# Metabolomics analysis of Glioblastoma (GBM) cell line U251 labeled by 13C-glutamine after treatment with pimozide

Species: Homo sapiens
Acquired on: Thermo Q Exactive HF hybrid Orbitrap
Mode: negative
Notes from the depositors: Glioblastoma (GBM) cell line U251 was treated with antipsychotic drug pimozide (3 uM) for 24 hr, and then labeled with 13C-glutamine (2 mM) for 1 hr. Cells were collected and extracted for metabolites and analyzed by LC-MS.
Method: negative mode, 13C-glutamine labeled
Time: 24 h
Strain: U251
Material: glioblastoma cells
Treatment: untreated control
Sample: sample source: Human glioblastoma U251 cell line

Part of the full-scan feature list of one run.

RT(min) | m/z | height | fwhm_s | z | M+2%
6.65 | 61.988 | 3.1e6 | 6 | - | -
6.65 | 160.842 | 3.3e7 | 2 | - | -
6.65 | 162.839 | 3.0e7 | 2 | 1 | 32
6.65 | 208.934 | 1.7e7 | 1 | - | -
6.65 | 286.911 | 3.1e6 | 1 | - | -
6.65 | 158.847 | 2.0e6 | 1 | - | -
6.65 | 209.934 | 1.8e6 | 1 | - | -
6.66 | 210.931 | 1.1e7 | 1 | - | -
6.66 | 288.908 | 2.6e6 | 1 | - | -
6.66 | 212.927 | 1.9e6 | 1 | - | -
6.66 | 215.033 | 1.3e7 | 1 | 1 | 33
6.66 | 260.965 | 2.1e6 | 1 | 1 | 45
6.66 | 174.041 | 2.7e7 | 1 | 1 | 1
6.66 | 134.895 | 1.7e7 | 1 | - | -
6.66 | 153.869 | 6.7e6 | 1 | 1 | 65
6.66 | 136.892 | 5.9e6 | 1 | - | -
6.66 | 152.996 | 4.3e6 | 3 | 1 | -
6.66 | 226.985 | 3.5e6 | 1 | 1 | 10
6.66 | 206.067 | 3.2e6 | 1 | 1 | -
6.66 | 128.035 | 3.1e6 | 4 | 1 | 5
6.66 | 192.034 | 2.2e6 | 1 | 1 | -
6.66 | 135.895 | 1.9e6 | 1 | - | -
6.66 | 224.989 | 1.7e6 | 1 | - | -
6.66 | 197.808 | 1.2e8 | 1 | - | -
6.66 | 195.811 | 1.0e8 | 1 | - | -
6.66 | 199.805 | 5.6e7 | 1 | 1 | 21
6.66 | 193.816 | 5.8e6 | 1 | - | -
6.66 | 174.840 | 5.8e6 | 1 | - | -
6.66 | 172.843 | 5.8e6 | 1 | - | -
6.66 | 133.052 | 2.7e6 | 5 | - | -
6.66 | 198.808 | 2.5e6 | 1 | - | -
6.66 | 196.811 | 1.9e6 | 1 | - | -
6.66 | 176.837 | 1.9e6 | 1 | - | -
6.66 | 130.957 | 1.8e6 | 2 | - | -
6.68 | 104.954 | 2.4e6 | 12 | - | -
6.68 | 255.822 | 3.2e7 | 1 | - | -
6.68 | 257.819 | 3.0e7 | 1 | - | -
6.68 | 259.816 | 1.0e7 | 1 | - | -
6.68 | 102.957 | 7.1e6 | 13 | - | -
6.68 | 256.822 | 2.1e6 | 1 | - | -
6.68 | 258.818 | 2.1e6 | 1 | - | -
6.68 | 253.827 | 1.9e6 | 1 | - | -
6.69 | 133.014 | 3.2e6 | 2 | 1 | 11
6.69 | 137.028 | 2.5e6 | 2 | - | -
6.69 | 116.929 | 1.8e6 | 3 | - | -
6.69 | 208.935 | 6.6e6 | 1 | - | -
6.69 | 210.931 | 3.0e6 | 1 | - | -
6.69 | 120.012 | 2.2e6 | 3 | 1 | -
6.69 | 286.912 | 1.6e6 | 1 | - | -
6.77 | 135.030 | 6.5e6 | 6 | 1 | -
6.79 | 85.004 | 7.9e6 | 10 | 1 | -
6.81 | 133.014 | 3.5e6 | 5 | 1 | -
6.81 | 137.028 | 2.6e6 | 5 | - | -
6.82 | 140.986 | 3.0e6 | 11 | - | -
6.85 | 198.049 | 3.0e6 | 4 | 1 | -
6.85 | 128.960 | 3.2e7 | 1 | 1 | 8
6.85 | 142.975 | 6.8e6 | 1 | 1 | 8
6.85 | 362.911 | 4.2e6 | 1 | 1 | 15
6.85 | 348.896 | 3.4e6 | 1 | 1 | 16
6.85 | 196.947 | 3.2e6 | 1 | 1 | 8
6.85 | 430.899 | 3.1e6 | 1 | 1 | 16
6.85 | 280.908 | 2.9e6 | 1 | 1 | 16
6.85 | 294.924 | 2.2e6 | 1 | 1 | 17
6.85 | 376.927 | 1.7e6 | 1 | 1 | 17
6.85 | 264.934 | 8.8e6 | 1 | 1 | 7
6.85 | 278.950 | 7.2e6 | 1 | 1 | 7
6.85 | 498.886 | 2.4e6 | 1 | 1 | 16
6.85 | 292.965 | 2.2e6 | 1 | 1 | 7
6.85 | 512.901 | 2.0e6 | 1 | 1 | 13
6.85 | 416.883 | 1.9e6 | 1 | 1 | 17
6.85 | 444.914 | 1.9e6 | 1 | 1 | 17
6.86 | 346.937 | 9.1e6 | 1 | 1 | 8
6.86 | 332.922 | 7.2e6 | 2 | 1 | 8
6.86 | 360.953 | 4.2e6 | 2 | 1 | 9
6.86 | 414.925 | 5.5e6 | 2 | 1 | 9
6.86 | 428.940 | 3.6e6 | 2 | 1 | 8
6.86 | 400.909 | 3.3e6 | 2 | 1 | 9
6.86 | 482.912 | 4.1e6 | 1 | 1 | 10
6.86 | 496.927 | 3.3e6 | 2 | 1 | 9
6.86 | 550.899 | 2.1e6 | 1 | 1 | 6
6.86 | 564.915 | 2.1e6 | 1 | 1 | 11
6.86 | 468.896 | 1.9e6 | 1 | 1 | 10
6.86 | 510.943 | 1.6e6 | 1 | - | -
6.91 | 124.007 | 9.3e6 | 3 | - | -
6.91 | 191.995 | 3.3e6 | 3 | 1 | 5
6.93 | 118.051 | 1.1e7 | 3 | - | -
6.93 | 200.054 | 2.4e6 | 3 | - | -
6.93 | 186.038 | 2.0e7 | 3 | 1 | 1
6.93 | 254.025 | 3.7e6 | 3 | 1 | -
6.93 | 322.013 | 3.1e6 | 3 | 1 | -
6.93 | 336.029 | 1.9e6 | 3 | 1 | -
6.93 | 268.041 | 1.7e6 | 3 | 1 | -
6.96 | 263.979 | 1.9e6 | 22 | - | -
6.97 | 248.960 | 3.5e7 | 21 | - | -
6.97 | 452.922 | 3.8e6 | 16 | 1 | 3
6.99 | 316.948 | 2.2e7 | 20 | - | -
6.99 | 384.935 | 8.7e6 | 17 | - | -
6.99 | 602.912 | 2.1e6 | 15 | - | -
6.99 | 114.990 | 2.4e6 | 23 | - | -
7.01 | 286.053 | 8.7e6 | 3 | 1 | -
7.01 | 354.040 | 5.8e6 | 3 | 1 | -
7.01 | 422.028 | 2.8e6 | 3 | 1 | -
7.01 | 436.043 | 2.7e6 | 3 | 1 | -
7.01 | 504.030 | 2.0e6 | 3 | 1 | -
7.01 | 150.079 | 2.9e7 | 3 | - | -
7.01 | 218.066 | 2.6e7 | 3 | - | -
7.01 | 300.069 | 4.1e6 | 3 | - | -
7.01 | 368.056 | 3.7e6 | 3 | 1 | -
7.01 | 232.081 | 3.5e6 | 3 | - | -
7.04 | 113.989 | 6.4e6 | 23 | - | -
7.05 | 128.005 | 2.9e6 | 23 | - | -
7.05 | 180.973 | 2.6e7 | 22 | - | -
7.05 | 249.964 | 1.7e6 | 21 | - | -
7.06 | 112.986 | 2.9e8 | 24 | - | -
7.06 | 194.989 | 1.8e7 | 22 | 1 | -
7.06 | 209.004 | 4.4e6 | 22 | - | -
7.06 | 127.001 | 8.8e7 | 23 | - | -
7.06 | 141.017 | 8.0e6 | 23 | - | -
7.06 | 262.976 | 3.3e7 | 22 | - | -
7.06 | 330.963 | 3.0e7 | 19 | 1 | 2
7.06 | 276.991 | 1.2e7 | 20 | - | -
7.06 | 494.969 | 5.4e6 | 15 | - | -
7.07 | 398.951 | 1.6e7 | 18 | 1 | -
7.07 | 548.940 | 5.7e6 | 15 | 1 | -
7.07 | 534.925 | 4.5e6 | 15 | - | -
7.07 | 616.929 | 3.3e6 | 13 | - | -
7.07 | 630.944 | 3.0e6 | 13 | - | -
7.08 | 291.007 | 1.8e6 | 18 | 1 | -
7.10 | 344.979 | 1.6e7 | 18 | - | -
7.10 | 412.966 | 1.2e7 | 17 | 1 | -
7.10 | 480.953 | 9.9e6 | 15 | 1 | -
7.10 | 466.938 | 9.3e6 | 16 | - | -
7.10 | 426.982 | 5.3e6 | 15 | 1 | 3
7.10 | 562.957 | 4.2e6 | 14 | - | -
7.10 | 576.972 | 2.0e6 | 13 | - | -
7.10 | 508.984 | 2.0e6 | 14 | - | -
7.10 | 644.960 | 1.8e6 | 13 | - | -
7.11 | 358.994 | 4.3e6 | 16 | - | -
7.14 | 328.058 | 7.2e6 | 3 | 1 | 5
7.14 | 306.076 | 6.5e6 | 3 | 1 | 4
7.14 | 396.046 | 5.2e6 | 3 | 1 | 6
7.14 | 333.075 | 2.3e6 | 2 | 1 | 4
7.14 | 418.027 | 1.9e6 | 2 | 1 | -
7.14 | 311.093 | 1.9e6 | 3 | - | -
7.14 | 401.062 | 1.7e6 | 3 | - | -
7.18 | 225.061 | 2.9e7 | 4 | 1 | 2
7.18 | 179.056 | 8.9e6 | 4 | - | -
7.18 | 239.077 | 4.5e6 | 4 | - | -
7.24 | 377.006 | 1.8e6 | 5 | - | -
7.26 | 309.019 | 5.1e6 | 5 | - | -
7.26 | 304.002 | 3.7e6 | 5 | 1 | -
7.26 | 186.038 | 2.4e6 | 3 | - | -
7.26 | 323.035 | 1.8e6 | 5 | - | -
7.26 | 104.035 | 1.9e7 | 3 | 1 | -
7.26 | 172.023 | 1.7e7 | 3 | 1 | -
7.26 | 241.032 | 1.3e7 | 4 | 1 | -
7.26 | 236.015 | 9.8e6 | 4 | - | -
7.26 | 364.061 | 2.3e6 | 3 | - | -
7.26 | 231.059 | 2.2e6 | 2 | 1 | -
7.26 | 347.096 | 2.2e6 | 3 | - | -
7.26 | 369.078 | 1.6e6 | 3 | - | -
7.26 | 173.045 | 8.6e6 | 4 | - | -
7.26 | 133.052 | 4.7e6 | 3 | - | -
7.26 | 106.069 | 3.9e6 | 3 | - | -
7.26 | 320.097 | 3.7e6 | 3 | 1 | -
7.26 | 128.035 | 3.5e6 | 3 | - | -
7.26 | 102.056 | 3.1e6 | 3 | - | -
7.26 | 342.079 | 3.0e6 | 3 | 1 | 6
7.27 | 146.046 | 5.2e7 | 3 | 1 | 3
7.27 | 149.056 | 8.5e6 | 3 | - | -
7.27 | 168.028 | 6.7e6 | 4 | 1 | 3
7.27 | 325.114 | 2.5e6 | 3 | - | -
7.27 | 217.043 | 1.7e6 | 4 | - | -
7.27 | 151.063 | 7.4e7 | 3 | - | -
7.27 | 219.050 | 1.5e7 | 4 | - | -
7.27 | 214.033 | 1.0e7 | 4 | 1 | -
7.27 | 150.059 | 2.5e6 | 3 | - | -
7.27 | 233.065 | 2.0e6 | 4 | - | -
7.39 | 320.062 | 5.3e6 | 2 | 1 | -
7.39 | 342.044 | 3.3e6 | 3 | 1 | 3
7.43 | 132.030 | 1.7e7 | 3 | 1 | 10
7.43 | 221.999 | 2.9e6 | 3 | 1 | -
7.43 | 200.018 | 2.7e6 | 3 | 1 | 11
7.43 | 135.040 | 1.8e6 | 3 | - | -
7.43 | 204.031 | 1.6e6 | 3 | - | -
7.43 | 136.044 | 1.1e7 | 3 | - | -
7.43 | 228.064 | 3.2e6 | 5 | 1 | -
7.43 | 226.013 | 1.8e6 | 3 | - | -
7.52 | 210.028 | 1.4e7 | 3 | 1 | 1
7.52 | 96.970 | 2.2e6 | 4 | - | -
7.52 | 232.010 | 1.1e7 | 4 | - | -
7.52 | 299.998 | 3.6e6 | 4 | 1 | -
7.52 | 78.959 | 1.9e6 | 3 | - | -
7.65 | 628.056 | 2.1e6 | 3 | 1 | 7
7.65 | 606.074 | 5.6e6 | 3 | - | -
7.71 | 149.008 | 1.7e6 | 6 | - | -
7.72 | 275.124 | 2.6e6 | 3 | 1 | 3
7.72 | 133.014 | 4.1e6 | 1 | 1 | 9
7.72 | 137.028 | 3.0e6 | 1 | - | -
7.72 | 232.944 | 1.8e6 | 8 | - | -
7.73 | 284.916 | 2.6e6 | 5 | - | -
7.73 | 178.973 | 2.5e6 | 7 | 1 | -
7.74 | 164.957 | 1.6e7 | 6 | 1 | -
7.74 | 314.905 | 1.0e7 | 3 | - | -
7.74 | 198.918 | 4.0e6 | 4 | - | -
7.74 | 336.887 | 3.3e6 | 4 | - | -
7.74 | 434.864 | 2.1e6 | 3 | - | -
7.74 | 232.902 | 1.7e6 | 4 | - | -
7.75 | 96.970 | 1.6e8 | 4 | - | -
7.75 | 194.946 | 5.4e7 | 3 | 1 | 2
7.75 | 176.936 | 3.0e7 | 3 | 1 | 1
7.75 | 216.928 | 1.8e7 | 4 | - | -
7.75 | 78.959 | 1.6e7 | 4 | - | -
7.75 | 292.923 | 1.0e7 | 3 | - | -
7.75 | 412.882 | 5.0e6 | 2 | - | -
7.75 | 426.022 | 3.0e6 | 4 | 1 | -
7.75 | 254.913 | 2.6e6 | 3 | - | -
7.75 | 174.947 | 4.0e6 | 4 | - | -
7.76 | 142.975 | 2.1e6 | 6 | - | -
7.77 | 184.986 | 6.6e6 | 3 | 1 | -
7.77 | 565.047 | 3.9e6 | 3 | 1 | 5
7.79 | 402.995 | 1.7e6 | 4 | 1 | -
7.80 | 191.020 | 1.9e7 | 3 | 1 | 15
7.80 | 195.033 | 9.5e6 | 3 | 1 | 2
7.80 | 194.030 | 2.0e6 | 3 | - | -
7.81 | 133.014 | 3.9e6 | 2 | 1 | 10
7.81 | 137.028 | 2.9e6 | 2 | - | -
7.82 | 208.935 | 1.7e6 | 1 | - | -
7.84 | 172.958 | 2.2e6 | 53 | - | -
7.87 | 184.986 | 2.7e6 | 6 | 1 | -
7.87 | 221.060 | 2.1e6 | 3 | 1 | 4
7.96 | 166.072 | 1.7e6 | 4 | - | -
8.00 | 275.017 | 7.4e6 | 4 | 1 | 2
8.00 | 611.145 | 3.8e6 | 4 | 1 | 14
8.00 | 616.162 | 2.2e6 | 4 | 1 | 13
8.01 | 149.008 | 5.5e6 | 8 | 1 | 3
8.07 | 96.960 | 2.8e7 | 4 | 1 | 4
8.28 | 140.986 | 2.1e6 | 267 | - | -
8.40 | 338.989 | 5.7e6 | 5 | 1 | 2
8.58 | 145.098 | 4.5e6 | 4 | 1 | -
8.64 | 505.988 | 2.4e6 | 53 | 1 | 4
8.68 | 154.062 | 2.4e7 | 5 | 1 | -
8.71 | 173.104 | 8.3e6 | 4 | 1 | -
9.12 | 208.935 | 2.3e6 | 36 | - | -
9.13 | 226.985 | 2.5e6 | 5 | - | -
9.14 | 302.066 | 2.6e6 | 2 | 1 | 30
9.39 | 167.018 | 2.4e6 | 73 | - | -
9.39 | 164.072 | 2.2e7 | 4 | 1 | 1
9.42 | 98.972 | 2.5e6 | 76 | - | -
10.08 | 188.972 | 2.2e6 | 76 | - | -
10.10 | 218.103 | 8.2e7 | 4 | 1 | 1
10.10 | 254.080 | 3.3e6 | 6 | 1 | 32
10.11 | 437.214 | 3.5e7 | 3 | 1 | -
10.11 | 330.101 | 2.6e6 | 4 | - | -
10.21 | 202.987 | 1.7e6 | 72 | - | -
10.23 | 169.014 | 4.3e6 | 24 | - | -
10.29 | 171.010 | 4.8e6 | 59 | - | -
10.44 | 208.934 | 2.3e6 | 21 | - | -
10.57 | 201.025 | 2.1e6 | 64 | 1 | -
10.67 | 172.994 | 7.8e6 | 62 | - | -
10.67 | 187.010 | 7.7e6 | 64 | - | -
10.67 | 158.979 | 2.3e6 | 61 | - | -
10.68 | 61.988 | 1.7e6 | 121 | - | -
10.82 | 203.083 | 4.7e6 | 3 | 1 | -
11.16 | 190.054 | 2.7e6 | 4 | 1 | 4
11.66 | 145.051 | 2.4e6 | 3 | 1 | -
11.84 | 129.056 | 1.6e6 | 8 | 1 | -
11.98 | 165.019 | 1.5e7 | 4 | 1 | -
11.98 | 121.029 | 3.7e6 | 4 | 1 | -
12.25 | 147.012 | 7.0e6 | 82 | 1 | -
12.25 | 167.018 | 4.0e6 | 9 | - | -
12.25 | 226.985 | 3.4e6 | 6 | - | -
12.27 | 149.008 | 1.7e7 | 75 | - | -
12.36 | 171.009 | 3.9e6 | 35 | - | -
12.52 | 189.039 | 2.0e6 | 94 | 1 | -
12.55 | 209.045 | 2.4e6 | 113 | 1 | -
12.87 | 252.087 | 1.9e6 | 3 | 1 | 2
12.97 | 160.842 | 5.2e6 | 71 | - | -
12.97 | 162.839 | 4.8e6 | 71 | - | -
13.27 | 186.114 | 2.3e6 | 3 | 1 | 1
13.35 | 159.066 | 2.3e6 | 4 | 1 | 1
13.82 | 173.082 | 2.4e6 | 3 | 1 | 1
15.12 | 134.865 | 1.6e6 | 40 | - | -
15.43 | 187.098 | 4.9e6 | 3 | 1 | 1
15.57 | 137.024 | 2.0e6 | 4 | 1 | -
15.98 | 214.145 | 2.0e6 | 3 | 1 | 1
16.37 | 201.113 | 1.8e6 | 3 | 1 | 1
17.14 | 242.176 | 4.8e6 | 3 | 1 | 1
17.49 | 264.991 | 3.5e6 | 7 | 1 | -
17.75 | 221.082 | 2.8e6 | 3 | 1 | 1
17.85 | 251.092 | 1.9e6 | 3 | 1 | 2
17.94 | 193.087 | 2.2e6 | 3 | 1 | 1
18.13 | 253.144 | 3.5e6 | 3 | 1 | 2
18.89 | 194.082 | 2.0e7 | 3 | 1 | -
19.15 | 208.098 | 5.1e6 | 3 | 1 | 1
19.30 | 253.083 | 2.2e7 | 3 | 1 | 2
20.40 | 250.144 | 1.7e6 | 3 | 1 | 2
21.76 | 101.934 | 3.2e6 | 45 | 1 | -
21.76 | 100.934 | 2.9e7 | 45 | - | -
21.76 | 144.923 | 1.4e7 | 46 | - | -
21.78 | 99.926 | 1.7e6 | 40 | - | -
21.85 | 115.921 | 1.1e7 | 56 | 1 | -
22.11 | 134.895 | 5.1e6 | 1 | - | -
22.11 | 136.892 | 1.7e6 | 1 | - | -
22.11 | 61.988 | 5.4e6 | 1 | - | -
22.11 | 223.798 | 2.4e6 | 1 | - | -
22.11 | 149.994 | 2.2e6 | 1 | 1 | -
22.11 | 129.976 | 2.0e6 | 1 | - | -
22.12 | 136.863 | 8.4e6 | 1 | - | -
22.12 | 102.957 | 8.3e6 | 1 | - | -
22.12 | 306.919 | 5.2e6 | 1 | 1 | 32
22.12 | 238.931 | 3.6e6 | 1 | 1 | 34
22.12 | 374.906 | 3.4e6 | 1 | 1 | 32
22.12 | 155.874 | 3.2e6 | 1 | - | -
22.12 | 105.960 | 2.8e6 | 1 | - | -
22.12 | 104.954 | 2.8e6 | 1 | - | -
22.12 | 442.893 | 2.5e6 | 1 | - | -
22.12 | 157.872 | 2.3e6 | 1 | - | -
22.12 | 510.881 | 1.8e6 | 1 | 1 | 34
22.12 | 112.986 | 9.3e7 | 1 | 1 | 1
22.12 | 134.865 | 2.4e7 | 1 | - | -
22.12 | 132.868 | 2.2e7 | 1 | - | -
22.12 | 248.960 | 2.0e7 | 1 | 1 | 2
22.12 | 316.948 | 1.8e7 | 1 | 1 | 2
22.12 | 180.973 | 1.1e7 | 1 | 1 | 1
22.12 | 384.935 | 1.0e7 | 1 | 1 | 2
22.12 | 452.922 | 6.9e6 | 1 | 1 | 3
22.12 | 520.909 | 3.7e6 | 1 | 1 | -
22.12 | 139.897 | 3.3e6 | 1 | - | -
22.12 | 141.895 | 2.3e6 | 1 | 1 | 21
22.12 | 588.897 | 2.0e6 | 1 | 1 | -
22.12 | 127.001 | 1.8e6 | 1 | - | -
22.12 | 328.903 | 4.4e6 | 1 | 1 | 39
22.12 | 396.891 | 4.2e6 | 1 | 1 | 43
22.12 | 231.931 | 3.1e6 | 3 | 1 | 3
22.13 | 192.929 | 6.0e6 | 1 | 1 | 38
22.13 | 260.916 | 2.9e6 | 1 | 1 | 41
22.13 | 173.926 | 2.6e6 | 1 | - | -
22.13 | 99.926 | 2.0e6 | 1 | - | -
22.13 | 146.923 | 2.9e6 | 1 | 1 | 39
22.13 | 154.974 | 1.7e6 | 2 | - | -
22.14 | 257.819 | 3.2e6 | 3 | - | -
22.14 | 255.822 | 3.0e6 | 3 | - | -
22.15 | 205.840 | 1.2e7 | 8 | - | -
22.15 | 207.837 | 1.1e7 | 8 | 1 | 33
22.15 | 197.808 | 3.7e7 | 6 | - | -
22.15 | 195.811 | 3.1e7 | 6 | - | -
22.15 | 199.805 | 1.7e7 | 6 | 1 | 21
22.15 | 193.816 | 1.8e6 | 6 | - | -
22.16 | 181.838 | 2.0e6 | 9 | 1 | 33
22.17 | 160.842 | 5.6e6 | 3 | - | -
22.17 | 162.839 | 5.1e6 | 3 | - | -
22.19 | 100.934 | 8.7e6 | 3 | - | -
22.19 | 99.926 | 4.1e6 | 3 | - | -
22.19 | 115.921 | 3.0e6 | 3 | - | -
22.20 | 116.929 | 1.1e7 | 4 | - | -
22.20 | 144.923 | 5.8e6 | 3 | - | -
22.20 | 118.924 | 2.4e6 | 3 | - | -
22.20 | 61.988 | 1.9e6 | 6 | - | -
22.24 | 125.873 | 3.0e6 | 9 | - | -
22.24 | 127.870 | 1.8e6 | 9 | - | -
22.24 | 215.868 | 4.1e6 | 5 | - | -
22.26 | 217.865 | 2.5e6 | 5 | 1 | -
22.26 | 179.841 | 2.3e6 | 9 | 1 | -
22.29 | 160.842 | 4.6e6 | 7 | - | -
22.29 | 162.839 | 4.3e6 | 7 | - | -
22.32 | 187.861 | 1.7e6 | 7 | - | -
22.32 | 134.865 | 5.3e6 | 22 | - | -
22.33 | 132.868 | 4.9e6 | 22 | - | -
22.33 | 136.863 | 1.8e6 | 21 | - | -
22.40 | 180.973 | 2.2e6 | 34 | - | -
22.43 | 154.974 | 2.3e6 | 31 | - | -
22.47 | 146.939 | 4.0e6 | 36 | - | -
22.47 | 178.978 | 2.2e6 | 61 | - | -
22.48 | 190.928 | 7.7e6 | 37 | - | -
